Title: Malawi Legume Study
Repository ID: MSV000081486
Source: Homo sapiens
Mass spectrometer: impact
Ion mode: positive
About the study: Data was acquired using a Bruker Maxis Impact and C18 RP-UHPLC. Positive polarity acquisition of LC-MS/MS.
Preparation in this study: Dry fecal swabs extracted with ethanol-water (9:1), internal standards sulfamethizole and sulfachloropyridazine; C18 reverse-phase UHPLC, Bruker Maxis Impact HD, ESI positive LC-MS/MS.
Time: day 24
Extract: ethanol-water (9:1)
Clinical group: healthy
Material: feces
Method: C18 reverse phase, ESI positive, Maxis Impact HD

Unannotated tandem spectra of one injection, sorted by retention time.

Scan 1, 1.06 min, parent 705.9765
strong (>30%): 644.011 705.982
medium (5-30%): 195.090 290.833 373.991 442.825 442.991 451.045 476.950 481.547 498.702 508.349 533.559 546.894 576.747 593.972 602.017 613.959 622.035 642.020 645.023 665.196

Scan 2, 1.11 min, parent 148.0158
strong (>30%): 87.047 122.017 124.017 130.085

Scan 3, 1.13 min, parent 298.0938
strong (>30%): 136.061
medium (5-30%): 137.062 137.128 142.121 145.033 158.927 173.136 175.038 184.042 194.097 206.090 212.136 230.929 233.072 257.241 268.951 279.056 295.203 296.212
weak (<5%): 134.059 220.019 236.130

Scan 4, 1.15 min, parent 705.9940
strong (>30%): 644.010 645.015
medium (5-30%): 168.006 173.121 204.972 326.996 329.135 492.042 498.410 529.918 549.166 555.415 558.915 582.017 602.015 622.026 643.949 645.073 646.028 657.974 685.979 705.984

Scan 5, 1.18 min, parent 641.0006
strong (>30%): 518.003 602.024 641.001
medium (5-30%): 192.889 239.862 244.930 269.941 289.935 296.935 314.967 337.106 338.000 375.157 401.978 428.875 490.963 497.314 503.955 514.875 544.766 599.492 603.001

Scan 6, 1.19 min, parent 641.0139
strong (>30%): 334.090 602.026 603.031
medium (5-30%): 199.950 208.920 243.947 249.047 254.974 262.860 265.935 291.053 352.057 395.962 410.074 436.533 457.382 462.548 477.994 543.941 561.223 568.911 635.249

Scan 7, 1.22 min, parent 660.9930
strong (>30%): 122.062 128.054 136.063 146.972 242.919 305.068 309.947 354.970 381.062 413.899 424.025 441.983 519.127 527.861 536.857 575.018 581.991 591.965 618.113 622.041 641.013 660.994

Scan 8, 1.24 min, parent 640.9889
strong (>30%): 364.970 435.985 439.826 455.981 459.087 467.007 542.015 572.039 582.025 601.990 602.027
medium (5-30%): 164.048 238.976 352.926 364.932 373.004 373.962 456.281 470.188 519.967 576.061 635.976

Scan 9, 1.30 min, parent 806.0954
strong (>30%): 622.025 644.013
medium (5-30%): 181.038 185.046 185.077 187.054 248.948 264.815 270.949 383.473 396.331 424.466 477.286 519.557 568.985 590.736 634.422 645.004 646.034 683.112 719.500 738.570

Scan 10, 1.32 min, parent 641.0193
strong (>30%): 172.954 192.073 344.054 371.918 398.424 403.110 436.055 460.012 501.969 502.934 515.720 541.016 565.473 581.673 582.016 602.022 617.974
medium (5-30%): 195.020 270.953 413.974 538.772 615.970

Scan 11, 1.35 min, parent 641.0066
strong (>30%): 602.022 641.002
medium (5-30%): 153.009 244.929 268.986 269.932 306.833 316.977 317.201 348.005 371.984 392.424 447.826 455.988 470.099 477.979 486.031 518.022 571.863 603.030 619.919 625.067

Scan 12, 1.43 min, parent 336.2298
strong (>30%): 156.049 206.118 208.030
medium (5-30%): 84.958 109.097 138.093 157.132 171.149 186.073 203.078 206.069 220.979 235.129 243.063 251.942 290.882 301.940 302.189

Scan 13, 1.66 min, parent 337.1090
strong (>30%): 84.960 134.056 151.023 188.912 206.117 209.041 245.056 246.004 248.969 252.007 274.973 282.029 292.938 310.027 315.047 332.229
medium (5-30%): 151.065 219.018 280.023 309.114 314.019 318.167

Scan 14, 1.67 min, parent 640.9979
strong (>30%): 602.029
medium (5-30%): 238.281 266.970 269.989 284.940 295.721 316.945 376.839 393.969 453.037 459.982 463.958 473.007 474.802 482.576 496.983 497.999 499.175 514.435 525.040 558.425 597.946

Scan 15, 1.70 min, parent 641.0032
strong (>30%): 641.002
medium (5-30%): 178.012 185.949 192.133 206.977 268.925 273.094 287.937 384.226 450.895 473.987 502.006 518.002 523.105 531.998 539.991 552.496 582.025 589.064 602.024 621.986 622.023

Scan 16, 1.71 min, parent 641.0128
strong (>30%): 641.004
medium (5-30%): 194.990 246.931 266.079 331.956 332.897 334.934 361.919 378.852 448.005 457.010 457.964 480.578 518.010 526.566 559.992 583.023 591.942 594.269 600.041 602.018 618.657

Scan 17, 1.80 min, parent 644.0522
strong (>30%): 602.023 641.007
medium (5-30%): 138.989 226.994 268.920 297.987 312.978 327.993 371.978 397.959 460.996 473.859 494.797 538.015 539.991 541.151 583.012 603.019 617.940 636.232 641.511 642.486

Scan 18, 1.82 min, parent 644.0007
strong (>30%): 602.020 641.008 641.515
medium (5-30%): 206.992 266.929 270.015 272.908 312.939 314.004 319.123 331.950 331.990 372.156 417.979 447.960 487.992 498.591 539.180 582.002 582.037 611.300 642.064

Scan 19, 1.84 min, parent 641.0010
strong (>30%): 582.017 602.027 641.008
medium (5-30%): 165.942 234.998 291.903 305.122 311.935 324.967 358.022 393.935 424.833 447.388 464.828 497.832 507.116 533.821 562.005 599.968 604.037 605.054 623.720

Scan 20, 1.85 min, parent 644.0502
strong (>30%): 602.024 641.005
medium (5-30%): 134.068 149.064 189.031 247.931 253.966 265.949 277.983 280.996 297.952 311.922 336.073 537.061 541.924 582.030 601.876 603.018 622.021 637.976 641.508 642.105

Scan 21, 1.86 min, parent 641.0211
strong (>30%): 556.874 602.029 641.019
medium (5-30%): 204.980 207.056 246.982 265.106 313.998 326.986 343.363 393.968 399.971 425.936 444.417 492.042 499.985 519.985 579.178 582.941 617.968 622.044 637.983

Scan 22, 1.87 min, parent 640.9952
strong (>30%): 602.024
medium (5-30%): 109.992 212.922 247.934 288.879 299.996 310.992 349.312 351.960 382.075 387.112 414.478 456.003 488.051 529.285 537.477 538.039 541.876 562.008 603.037 622.043 637.974

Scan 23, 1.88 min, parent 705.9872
strong (>30%): 644.010 705.981
medium (5-30%): 89.103 188.913 233.008 245.932 282.040 325.897 359.834 375.121 380.872 440.863 455.978 497.971 540.004 548.460 582.033 602.025 615.936 622.010 645.033 646.045

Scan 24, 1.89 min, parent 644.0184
strong (>30%): 644.012
medium (5-30%): 602.030 641.000
weak (<5%): 232.922 250.911 269.028 284.958 295.988 309.953 315.127 334.085 417.808 449.979 479.206 517.992 528.062 541.999 601.991 617.952 637.961 641.524 642.015

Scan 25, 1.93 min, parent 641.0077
strong (>30%): 602.022 641.001
medium (5-30%): 191.962 204.973 218.035 245.926 255.006 343.983 353.990 372.886 401.069 417.962 435.990 441.966 466.055 469.930 538.007 562.013 566.860 602.297 603.025 637.970

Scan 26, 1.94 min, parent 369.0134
strong (>30%): 75.046 97.103 172.119 177.972 206.112 232.935 247.928 257.231 287.115 291.935 298.750 304.035 315.887 324.866 332.113 338.998 343.803 348.018 349.004 355.237 359.973 360.008

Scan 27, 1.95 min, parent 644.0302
strong (>30%): 602.022 641.003
medium (5-30%): 167.940 187.945 229.921 235.066 278.950 301.139 316.913 316.951 387.941 394.949 420.038 456.519 477.180 518.022 527.033 562.022 569.296 582.013 615.883 641.502

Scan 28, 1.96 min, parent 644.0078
strong (>30%): 644.012
medium (5-30%): 602.017 640.999
weak (<5%): 140.068 204.967 231.236 246.926 271.990 340.222 378.028 415.979 416.997 441.488 503.434 520.007 525.755 582.020 613.006 613.702 622.049 641.366 641.507

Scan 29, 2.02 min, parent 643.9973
strong (>30%): 562.013 602.023 640.960 641.014 642.013
medium (5-30%): 204.962 264.934 357.116 387.133 435.983 475.989 477.996 488.126 488.928 499.013 518.009 528.947 582.020 619.996 621.960 641.227 641.508

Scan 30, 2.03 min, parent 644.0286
strong (>30%): 602.022 641.004 641.500
medium (5-30%): 207.053 267.943 287.083 290.006 296.880 310.934 318.973 371.967 395.899 395.967 470.889 474.762 475.152 484.073 553.038 596.297 622.040 642.015 642.513

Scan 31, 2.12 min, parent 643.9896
strong (>30%): 219.921 602.022 641.015
medium (5-30%): 281.974 285.134 285.946 313.954 351.971 356.967 396.961 417.333 429.087 456.276 457.974 463.888 477.996 484.106 544.000 640.955 641.470 641.525 642.003

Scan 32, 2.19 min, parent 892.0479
strong (>30%): 271.033 622.026
medium (5-30%): 156.010 272.037 540.008 623.027
weak (<5%): 204.980 227.995 270.005 287.938 293.011 313.127 331.953 413.985 477.978 541.011 551.124 558.010 607.184 624.019 681.253 858.917

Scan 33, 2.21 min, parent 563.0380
strong (>30%): 293.009
medium (5-30%): 118.943 156.010 202.060 209.136 242.046 271.033 291.164 292.970 293.209 294.012 295.005 295.056 296.016 311.020 312.044 363.013 401.214 422.056 469.501 488.092 515.934

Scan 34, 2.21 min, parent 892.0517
strong (>30%): 271.034 622.028
medium (5-30%): 156.013 272.034 273.023 477.985 540.003 623.032
weak (<5%): 166.094 243.938 249.965 266.927 291.938 331.946 354.940 393.965 413.979 455.985 457.978 476.032 558.018 624.036

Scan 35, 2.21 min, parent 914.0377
strong (>30%): 293.014 294.014
medium (5-30%): 141.053 295.009 311.023 311.968 401.020 473.004 475.095 478.872 513.521 540.094 579.429 633.875 644.020 648.439 655.084 660.922 672.034 740.599 741.424 850.826

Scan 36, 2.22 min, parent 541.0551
strong (>30%): 156.012 271.032
medium (5-30%): 272.029 273.028
weak (<5%): 92.049 189.098 192.892 201.065 233.069 249.904 262.757 273.958 285.184 293.013 364.915 403.042 411.965 450.185 465.507 475.024 475.073 507.500

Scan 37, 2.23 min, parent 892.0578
strong (>30%): 271.031 622.027
medium (5-30%): 156.012 272.030 540.008 623.031
weak (<5%): 157.010 216.182 273.031 351.961 413.971 420.998 455.984 477.958 624.044

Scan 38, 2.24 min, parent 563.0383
strong (>30%): 293.015
medium (5-30%): 140.072 170.050 177.974 213.133 271.035 294.014 295.013 295.094 296.013 296.108 297.049 298.150 311.024 326.989 331.222 337.106 345.000 363.019
weak (<5%): 157.167 254.926 467.002

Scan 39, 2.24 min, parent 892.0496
strong (>30%): 271.033 622.029
medium (5-30%): 156.011 272.036 273.028 540.005 623.037
weak (<5%): 92.050 157.014 207.916 269.934 285.955 289.942 357.981 415.965 455.985 475.989 477.988 558.016 621.895 689.410 782.894

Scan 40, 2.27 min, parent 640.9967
strong (>30%): 602.021 641.002
medium (5-30%): 134.043 151.040 236.931 286.025 309.941 315.054 351.962 352.035 389.128 417.006 418.671 447.932 493.952 505.388 527.999 540.002 562.006 581.915 622.028 622.284

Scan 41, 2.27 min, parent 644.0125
strong (>30%): 644.010
medium (5-30%): 602.019 603.024 622.020 640.997 641.494 642.025
weak (<5%): 125.993 181.028 225.025 225.935 285.175 369.968 400.929 403.122 432.530 439.034 518.014 522.009 532.049 582.031 641.234

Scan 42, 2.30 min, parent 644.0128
strong (>30%): 644.010
medium (5-30%): 265.951 267.951 331.159 435.970 442.985 455.978 491.047 495.590 533.972 586.464 602.013 607.531 641.005 641.500
weak (<5%): 265.995 277.079 336.118 374.851 480.330 552.661 579.957

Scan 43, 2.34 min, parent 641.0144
strong (>30%): 332.940 602.029 641.006
medium (5-30%): 204.970 211.075 250.015 288.945 289.061 309.943 316.932 326.927 337.032 436.054 453.309 464.137 520.926 542.001 578.963 597.969 601.984 614.869 621.217

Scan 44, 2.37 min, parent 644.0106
strong (>30%): 644.010
medium (5-30%): 641.005
weak (<5%): 149.058 234.067 329.962 337.109 393.973 495.296 515.909 518.491 557.665 563.870 570.590 602.023 623.034 641.243 641.497 641.992 642.021

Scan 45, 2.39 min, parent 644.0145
strong (>30%): 644.012
medium (5-30%): 602.026 641.008
weak (<5%): 243.940 247.933 336.651 365.107 373.902 392.044 392.986 393.970 412.971 426.119 490.503 540.017 545.071 603.016 622.020 640.892 641.474 641.515 641.992

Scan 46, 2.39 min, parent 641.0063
strong (>30%): 602.021 641.011
medium (5-30%): 119.001 207.948 239.045 246.920 327.963 331.954 335.205 382.841 404.877 465.792 488.250 506.024 517.989 538.438 542.019 559.022 563.015 602.782 603.037 622.046

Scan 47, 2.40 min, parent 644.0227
strong (>30%): 602.021 640.994
medium (5-30%): 159.092 171.067 182.093 214.004 238.012 285.183 306.127 334.927 337.356 430.976 440.729 467.151 485.708 500.568 518.002 551.016 587.944 603.018 641.492 642.009

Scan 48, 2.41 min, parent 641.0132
strong (>30%): 602.018 641.008
medium (5-30%): 165.007 291.022 325.978 329.913 337.100 367.154 369.943 388.019 408.919 419.024 451.160 454.062 483.070 488.711 503.068 512.296 539.606 562.015 601.967 624.198

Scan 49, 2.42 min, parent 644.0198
strong (>30%): 601.994 602.041 640.951 640.991 641.507
medium (5-30%): 244.109 356.990 389.873 397.957 404.001 422.991 442.061 451.434 463.934 491.575 518.011 518.844 535.529 540.934 562.015 628.982 637.978

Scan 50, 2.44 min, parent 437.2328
strong (>30%): 437.231
medium (5-30%): 86.100 120.084 152.064 159.009 167.028 177.021 193.125 204.978 233.024 267.001 271.003 277.096 287.944 297.087 337.172 355.204 362.239 373.359 373.399 404.971 417.098

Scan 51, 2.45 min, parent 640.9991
strong (>30%): 602.020 641.004
medium (5-30%): 186.128 204.899 288.937 370.080 389.473 393.974 405.844 437.360 438.236 457.995 477.108 512.080 522.862 549.343 562.022 568.130 582.012 583.024 601.567 603.027

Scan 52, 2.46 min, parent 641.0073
strong (>30%): 602.024 641.007
medium (5-30%): 163.206 230.926 245.046 247.930 267.993 360.967 400.176 412.452 432.205 469.977 493.387 522.999 525.107 542.013 569.970 585.206 622.642 636.834 637.988 639.337

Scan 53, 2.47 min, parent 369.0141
strong (>30%): 96.047 112.969 135.117 197.028 207.984 213.085 242.021 247.937 253.988 278.965 283.267 289.061 306.993 318.934 325.964 328.993 337.956 338.730 339.993 357.430 360.005 366.963

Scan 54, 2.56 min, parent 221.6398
strong (>30%): 107.048 206.119
medium (5-30%): 106.967 107.026 108.050 121.065 124.075 137.061 141.955 156.029 166.158 177.056 197.078 199.068 200.040 205.126 216.964
weak (<5%): 133.097 153.004 174.070 188.175

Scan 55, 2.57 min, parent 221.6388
strong (>30%): 107.048 206.117
medium (5-30%): 121.067 123.077 152.071 168.954 176.991 179.997 193.885 196.026 198.957 199.995 203.179 207.118 214.992 216.030 220.132

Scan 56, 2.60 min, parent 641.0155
strong (>30%): 602.020
medium (5-30%): 167.925 222.089 227.980 245.937 262.822 268.925 311.955 318.996 338.994 433.146 437.733 482.028 500.910 504.286 516.990 528.643 564.462 584.740 592.187 618.653 622.029

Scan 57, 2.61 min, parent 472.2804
strong (>30%): 206.117 236.130 472.285
medium (5-30%): 137.059 176.105 177.059 179.069 187.027 225.169 275.060 276.196 277.188 288.013 294.213 306.225 324.207 376.994 396.949 434.512 454.270 455.258 470.263

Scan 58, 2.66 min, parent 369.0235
strong (>30%): 99.081 130.058 155.015 156.980 164.959 223.075 227.129 243.940 259.949 263.081 270.926 270.991 306.994 325.113 329.194 332.976 339.230 349.005 350.005 354.285 359.976 367.204

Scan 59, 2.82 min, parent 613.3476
strong (>30%): 173.010 178.129 232.978 236.031 245.958 264.093 284.940 302.156 331.956 333.159 366.885 401.081 409.046 426.969 454.938 480.434 484.822 484.968 532.959 548.995 560.844 574.531

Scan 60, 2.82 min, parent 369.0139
strong (>30%): 113.025 120.070 120.986 168.105 175.147 177.115 227.063 229.985 243.940 245.943 246.926 249.147 252.916 281.094 289.926 327.375 329.101 344.101 347.357 358.178 362.226 367.198

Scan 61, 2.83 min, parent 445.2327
strong (>30%): 169.133 445.230
medium (5-30%): 133.064 134.063 146.109 163.048 191.023 192.071 208.097 232.101 234.104 260.068 278.966 307.154 345.098 353.424 363.131 403.241 406.956 421.657 443.211 443.326

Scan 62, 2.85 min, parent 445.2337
strong (>30%): 445.235
medium (5-30%): 100.075 110.885 133.064 153.056 169.121 178.068 191.070 205.033 295.164 296.980 346.163 357.191 365.177 373.894 380.005 407.069 425.001 428.222 429.915 437.204 443.337

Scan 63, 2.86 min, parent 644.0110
strong (>30%): 644.009
medium (5-30%): 582.012 602.027 641.005
weak (<5%): 241.105 247.930 368.193 399.884 428.979 444.224 450.035 471.528 514.109 523.184 562.021 570.181 597.896 622.020 630.201 641.060 641.506 642.002
